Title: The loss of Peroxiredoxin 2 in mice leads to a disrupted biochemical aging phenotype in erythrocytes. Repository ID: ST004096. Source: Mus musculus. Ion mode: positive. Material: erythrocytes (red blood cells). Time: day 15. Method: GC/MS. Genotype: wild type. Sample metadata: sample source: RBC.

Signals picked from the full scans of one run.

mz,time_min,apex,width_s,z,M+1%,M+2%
253.1,9.84,8.8e5,2,1,28,12
73.0,9.85,1.3e6,1,-,-,-
156.1,9.85,9.1e5,1,1,21,7
155.1,9.85,5.0e5,2,-,-,-
75.1,9.85,3.7e5,2,-,-,-
357.2,10.03,7.3e5,1,1,34,18
387.2,10.03,3.4e5,1,1,29,29
217.1,10.03,1.5e6,2,-,-,-
299.1,10.03,1.3e6,1,-,-,-
300.1,10.03,9.7e5,1,-,-,-
211.1,10.03,5.6e5,2,-,-,-
124.8,10.03,5.0e5,2,-,-,-
133.1,10.03,5.0e5,1,-,-,-
216.1,10.03,5.0e5,2,-,-,-
301.1,10.03,4.2e5,1,-,-,-
101.1,10.03,4.1e5,1,-,-,-
73.0,10.04,1.8e7,1,1,8,7
218.1,10.04,1.6e7,1,1,18,9
226.1,10.04,6.5e6,1,1,26,-
147.1,10.04,3.3e6,1,1,15,7
228.1,10.04,2.4e6,1,1,19,5
100.1,10.04,1.5e6,1,-,-,-
225.0,10.04,7.2e5,1,-,-,-
72.0,10.04,6.0e5,2,-,-,-
59.1,10.04,4.8e5,1,-,-,-
132.1,10.04,4.6e5,2,-,-,-
302.1,10.04,4.1e5,1,1,29,11
131.0,10.04,3.5e5,1,-,-,-
103.1,10.04,3.5e5,2,1,13,25
130.0,10.04,3.0e5,2,-,-,-
125.1,10.04,4.7e5,2,-,-,-
146.0,10.04,4.1e5,1,-,-,-
73.0,10.12,8.1e5,2,-,-,-
142.2,10.13,5.1e5,1,1,19,9
73.1,10.52,1.0e6,2,-,-,-
57.2,10.61,3.8e5,2,-,-,-
92.1,10.61,3.3e6,1,1,6,1
91.1,10.61,2.4e6,1,-,-,-
246.3,10.61,4.9e5,1,1,24,-
90.3,10.61,4.0e5,1,-,-,-
